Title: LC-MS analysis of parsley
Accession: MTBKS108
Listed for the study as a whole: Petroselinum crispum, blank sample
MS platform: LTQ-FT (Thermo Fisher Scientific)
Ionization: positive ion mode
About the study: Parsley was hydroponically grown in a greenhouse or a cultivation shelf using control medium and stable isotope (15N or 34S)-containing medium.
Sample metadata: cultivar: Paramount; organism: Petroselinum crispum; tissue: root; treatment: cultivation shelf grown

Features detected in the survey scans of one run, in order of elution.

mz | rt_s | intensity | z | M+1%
516.3685 | 6026 | 4.2e4 | 1 | 32
509.2669 | 6026 | 3.8e4 | - | -
834.6155 | 6028 | 3.2e4 | 1 | 37
614.2953 | 6033 | 7.9e4 | - | -
552.8708 | 6033 | 7.0e4 | - | -
691.0791 | 6033 | 6.2e4 | - | -
409.2486 | 6033 | 4.0e4 | 1 | 39
394.9122 | 6033 | 3.6e4 | - | -
790.5895 | 6033 | 3.2e4 | 1 | 30
328.2845 | 6033 | 3.0e4 | - | -
434.2452 | 6035 | 6.6e4 | - | -
538.3893 | 6037 | 3.3e4 | 1 | 43
394.9179 | 6043 | 3.8e4 | - | -
467.2793 | 6045 | 5.0e4 | - | -
614.4841 | 6045 | 4.0e4 | 1 | 28
614.3332 | 6045 | 3.9e4 | - | -
427.3783 | 6045 | 3.0e4 | - | -
394.9238 | 6045 | 3.0e4 | - | -
614.3175 | 6047 | 8.2e4 | - | -
552.8874 | 6047 | 7.7e4 | - | -
691.1055 | 6047 | 6.8e4 | - | -
598.5016 | 6047 | 6.6e4 | 1 | 36
502.6260 | 6047 | 5.3e4 | - | -
789.8305 | 6047 | 4.1e4 | - | -
635.4138 | 6047 | 3.5e4 | - | -
440.3159 | 6048 | 1.2e5 | 1 | 25
286.2165 | 6048 | 7.6e4 | 1 | 18
454.3316 | 6048 | 6.6e4 | 1 | 38
635.4419 | 6048 | 2.9e4 | - | -
431.2556 | 6050 | 8.1e4 | 1 | 37
479.3271 | 6050 | 4.7e4 | 1 | 44
427.3783 | 6050 | 3.0e4 | - | -
892.5732 | 6052 | 9.0e4 | 1 | 69
614.3058 | 6052 | 7.9e4 | - | -
691.0920 | 6052 | 6.7e4 | - | -
570.4576 | 6052 | 6.1e4 | 1 | 23
913.5039 | 6052 | 4.7e4 | 1 | 67
789.8165 | 6052 | 4.1e4 | - | -
897.5288 | 6052 | 3.5e4 | 1 | 54
394.9132 | 6052 | 2.9e4 | - | -
498.3215 | 6054 | 4.7e4 | 1 | 35
207.1016 | 6054 | 4.0e4 | - | -
489.2615 | 6054 | 3.8e4 | 1 | 44
503.3345 | 6054 | 3.2e4 | - | -
537.3325 | 6055 | 9.7e4 | 1 | 36
971.5087 | 6055 | 6.5e4 | 1 | 68
591.3871 | 6055 | 4.7e4 | - | -
434.2689 | 6055 | 3.0e4 | - | -
464.3523 | 6057 | 8.5e4 | 1 | 27
391.2567 | 6057 | 6.2e4 | 1 | 38
614.2761 | 6058 | 8.6e4 | - | -
552.8468 | 6058 | 7.5e4 | - | -
691.0571 | 6058 | 6.8e4 | - | -
491.3271 | 6058 | 4.8e4 | 1 | 48
475.3320 | 6060 | 1.2e5 | 1 | 32
492.3474 | 6060 | 7.9e4 | 1 | 38
614.2863 | 6060 | 7.3e4 | - | -
552.8559 | 6060 | 6.4e4 | - | -
363.2318 | 6060 | 5.4e4 | - | -
502.5983 | 6060 | 3.9e4 | - | -
605.4314 | 6060 | 3.8e4 | 1 | 53
1105.6971 | 6062 | 3.1e4 | - | -
460.7359 | 6065 | 2.9e4 | - | -
552.8652 | 6067 | 7.9e4 | - | -
502.6062 | 6067 | 5.3e4 | - | -
789.8040 | 6067 | 4.9e4 | - | -
479.3269 | 6067 | 3.6e4 | 1 | 35
1382.1127 | 6067 | 3.6e4 | - | -
921.4231 | 6067 | 3.0e4 | - | -
440.3159 | 6069 | 8.4e4 | 1 | 31
526.4315 | 6069 | 6.2e4 | - | -
469.1647 | 6069 | 4.8e4 | 1 | 31
610.1849 | 6069 | 3.3e4 | - | -
447.2296 | 6070 | 1.2e5 | - | -
614.2949 | 6070 | 8.8e4 | - | -
691.0783 | 6070 | 7.5e4 | - | -
431.2557 | 6070 | 6.1e4 | 1 | 37
454.3318 | 6070 | 5.2e4 | 1 | 20
394.9079 | 6070 | 3.5e4 | - | -
306.2427 | 6072 | 5.3e4 | - | -
538.3894 | 6074 | 1.4e5 | 1 | 32
503.3521 | 6074 | 1.1e5 | 1 | 36
280.2635 | 6074 | 9.6e4 | 1 | 12
485.3417 | 6074 | 4.3e4 | 1 | 39
789.7908 | 6074 | 3.7e4 | - | -
482.4053 | 6075 | 4.9e4 | 1 | 27
437.2689 | 6075 | 4.2e4 | - | -
614.3307 | 6075 | 4.1e4 | - | -
552.8704 | 6077 | 5.5e4 | - | -
570.4579 | 6077 | 3.3e4 | - | -
502.6136 | 6079 | 4.7e4 | - | -
635.4426 | 6079 | 4.0e4 | 1 | 36
1105.7218 | 6079 | 3.0e4 | - | -
790.6026 | 6083 | 3.1e4 | - | -
552.8586 | 6085 | 6.0e4 | - | -
691.0676 | 6085 | 6.0e4 | - | -
375.2683 | 6085 | 4.4e4 | - | -
951.8431 | 6087 | 4.1e4 | 1 | 91
640.5696 | 6087 | 3.7e4 | - | -
1382.1473 | 6087 | 3.2e4 | - | -
